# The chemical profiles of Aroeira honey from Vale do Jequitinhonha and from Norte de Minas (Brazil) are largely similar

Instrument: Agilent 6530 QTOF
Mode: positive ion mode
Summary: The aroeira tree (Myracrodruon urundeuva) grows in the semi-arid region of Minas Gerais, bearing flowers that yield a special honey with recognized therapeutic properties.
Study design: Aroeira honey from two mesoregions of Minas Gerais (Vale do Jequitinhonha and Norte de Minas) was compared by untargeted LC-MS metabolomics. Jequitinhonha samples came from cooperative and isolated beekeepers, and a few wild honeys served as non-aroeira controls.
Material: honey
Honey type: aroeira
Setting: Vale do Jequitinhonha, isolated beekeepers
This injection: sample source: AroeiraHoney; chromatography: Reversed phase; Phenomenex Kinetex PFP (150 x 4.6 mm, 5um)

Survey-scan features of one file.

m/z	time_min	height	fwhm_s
258.113	9.63	1.1e3	5
427.191	9.63	1.4e3	4
128.050	9.63	1.1e3	3
230.013	9.63	1.1e3	5
382.148	9.64	1.5e3	19
126.969	9.64	1.4e3	5
122.130	9.64	9.4e2	11
458.199	9.65	1.9e3	14
353.111	9.65	1.1e3	10
110.071	9.65	1.1e3	6
303.138	9.66	1.8e3	22
120.081	9.67	3.0e3	6
166.086	9.67	1.9e3	3
140.958	9.67	1.0e3	4
285.124	9.67	9.2e2	8
334.222	9.68	2.5e3	5
267.113	9.68	2.2e3	8
111.092	9.68	1.2e3	5
122.068	9.68	1.2e3	5
245.133	9.69	1.3e3	6
367.129	9.69	1.4e3	9
195.065	9.70	2.6e3	4
137.965	9.70	1.3e3	11
265.024	9.70	1.2e3	21
389.178	9.70	1.1e3	5
263.121	9.71	9.6e2	4
263.117	9.72	2.1e3	4
109.072	9.72	1.6e3	8
367.072	9.72	1.5e3	14
152.980	9.72	1.0e3	9
273.096	9.73	1.6e3	9
305.159	9.73	1.4e3	12
120.955	9.73	1.3e3	4
123.045	9.74	2.5e3	5
152.902	9.74	1.5e3	8
362.243	9.74	9.8e2	4
338.342	9.74	9.6e2	6
345.151	9.74	1.9e3	4
151.033	9.74	1.2e3	4
371.125	9.74	9.5e2	9
261.130	9.75	2.2e3	18
209.116	9.75	2.0e3	5
271.086	9.75	1.5e3	4
153.137	9.75	9.8e2	23
513.158	9.76	3.7e3	4
253.107	9.76	2.2e3	4
533.224	9.76	1.6e3	4
393.297	9.76	1.5e3	26
167.034	9.76	1.1e3	49
141.003	9.76	1.0e3	21
289.161	9.77	1.9e3	6
533.220	9.77	1.7e3	4
329.172	9.77	1.6e3	12
217.107	9.77	1.5e3	33
114.093	9.77	1.1e3	6
171.055	9.78	1.8e3	4
128.950	9.78	1.7e3	13
297.244	9.78	1.4e3	9
331.128	9.79	2.2e3	9
349.137	9.79	1.3e3	8
132.102	9.79	1.2e3	12
365.104	9.79	1.0e3	2
302.138	9.79	3.1e3	3
337.093	9.79	1.1e3	8
289.127	9.79	1.0e3	6
121.095	9.79	1.0e3	4
415.255	9.80	2.5e3	4
432.280	9.80	2.1e3	4
293.104	9.80	1.2e3	4
104.108	9.80	1.1e3	4
131.162	9.80	9.6e2	9
347.084	9.81	2.4e3	22
309.158	9.81	2.4e3	5
367.074	9.81	2.2e3	6
382.144	9.81	1.7e3	6
303.142	9.81	1.5e3	11
229.097	9.82	1.4e3	6
213.102	9.82	1.1e3	6
128.108	9.82	1.1e3	14
366.147	9.82	9.5e2	6
446.799	9.83	1.3e3	12
284.111	9.84	2.7e3	39
225.107	9.84	1.1e3	10
347.122	9.85	1.8e3	12
501.148	9.85	9.2e2	6
273.123	9.85	2.8e3	5
128.071	9.85	1.0e3	5
114.091	9.86	1.2e3	10
451.217	9.87	1.8e3	3
161.066	9.87	1.6e3	4
273.183	9.87	1.3e3	5
305.156	9.87	1.3e3	20
439.187	9.87	1.2e3	5
132.002	9.87	9.4e2	3
201.124	9.88	1.5e3	19
361.113	9.88	9.9e2	6
513.158	9.89	2.1e3	5
227.119	9.89	1.4e3	6
204.138	9.89	1.4e3	4
141.960	9.89	1.1e3	8
233.136	9.90	1.5e3	13
329.168	9.90	1.5e3	4
355.195	9.90	1.4e3	3
120.954	9.90	1.2e3	12
121.103	9.90	1.1e3	7
382.147	9.91	1.5e3	15
150.117	9.91	1.3e3	5
172.039	9.91	1.3e3	4
247.065	9.91	1.2e3	3
372.221	9.91	1.1e3	5
144.045	9.91	9.7e2	6
349.100	9.92	2.6e3	33
145.101	9.92	1.7e3	3
308.113	9.92	1.5e3	11
129.102	9.92	1.5e3	39
191.106	9.92	1.4e3	6
163.114	9.92	1.2e3	3
297.098	9.92	1.1e3	3
153.055	9.92	1.0e3	6
348.107	9.93	2.0e3	18
533.217	9.93	1.0e3	3
120.907	9.93	9.5e2	25
111.044	9.93	9.3e2	7
135.044	9.94	3.4e3	7
149.096	9.94	2.6e3	5
131.085	9.94	2.4e3	6
121.100	9.94	1.6e3	3
465.198	9.94	1.6e3	4
183.103	9.94	1.6e3	5
265.023	9.94	1.2e3	29
132.098	9.94	1.1e3	4
304.176	9.95	2.9e3	5
441.801	9.95	1.4e3	16
207.032	9.95	1.3e3	36
125.096	9.95	1.1e3	18
128.955	9.95	9.9e2	2
337.090	9.96	3.7e3	4
142.123	9.96	1.7e3	6
154.975	9.96	1.1e3	8
329.174	9.96	1.5e3	6
267.114	9.96	1.4e3	5
518.165	9.96	1.2e3	5
167.069	9.96	1.1e3	13
273.096	9.96	1.0e3	8
148.077	9.96	9.5e2	3
160.074	9.97	1.4e3	3
338.158	9.97	1.3e3	5
365.111	9.97	1.2e3	6
114.094	9.97	1.2e3	9
132.047	9.97	1.1e3	8
293.129	9.97	1.1e3	9
141.958	9.97	1.0e3	4
313.176	9.97	9.3e2	5
158.060	9.98	3.9e3	4
308.151	9.98	1.5e3	4
170.996	9.98	1.2e3	13
349.181	9.98	1.1e3	13
159.069	9.99	2.0e3	6
128.951	9.99	1.4e3	17
109.101	9.99	1.3e3	12
161.061	9.99	1.3e3	15
399.157	10.00	1.5e3	2
310.125	10.00	1.2e3	7
391.161	10.00	1.2e3	4
330.132	10.01	1.3e3	4
384.156	10.01	2.9e3	4
158.096	10.01	1.6e3	7
215.126	10.01	1.3e3	9
223.062	10.01	1.1e3	8
122.133	10.01	9.8e2	3
371.124	10.02	1.3e3	4
393.106	10.03	2.0e3	3
164.930	10.03	1.2e3	11
109.075	10.04	1.7e3	44
373.036	10.04	1.3e3	5
373.040	10.05	1.6e3	4
382.151	10.05	1.3e3	7
100.932	10.05	1.2e3	18
499.142	10.05	1.0e3	5
162.112	10.05	9.4e2	5
116.932	10.06	1.4e3	25
377.174	10.06	1.1e3	7
211.094	10.06	1.7e3	6
315.156	10.06	1.6e3	13
133.928	10.06	1.0e3	4
119.048	10.06	1.0e3	4
155.033	10.07	2.5e3	4
363.199	10.07	2.4e3	4
127.039	10.07	2.1e3	5
147.044	10.07	1.4e3	6
311.142	10.07	1.2e3	2
151.074	10.07	1.0e3	5
209.115	10.08	3.1e3	5
367.131	10.08	2.5e3	4
255.110	10.08	2.1e3	5
423.084	10.08	2.0e3	4
133.103	10.08	1.2e3	6
353.111	10.08	1.0e3	7
141.001	10.08	9.6e2	6
132.045	10.09	3.5e3	5
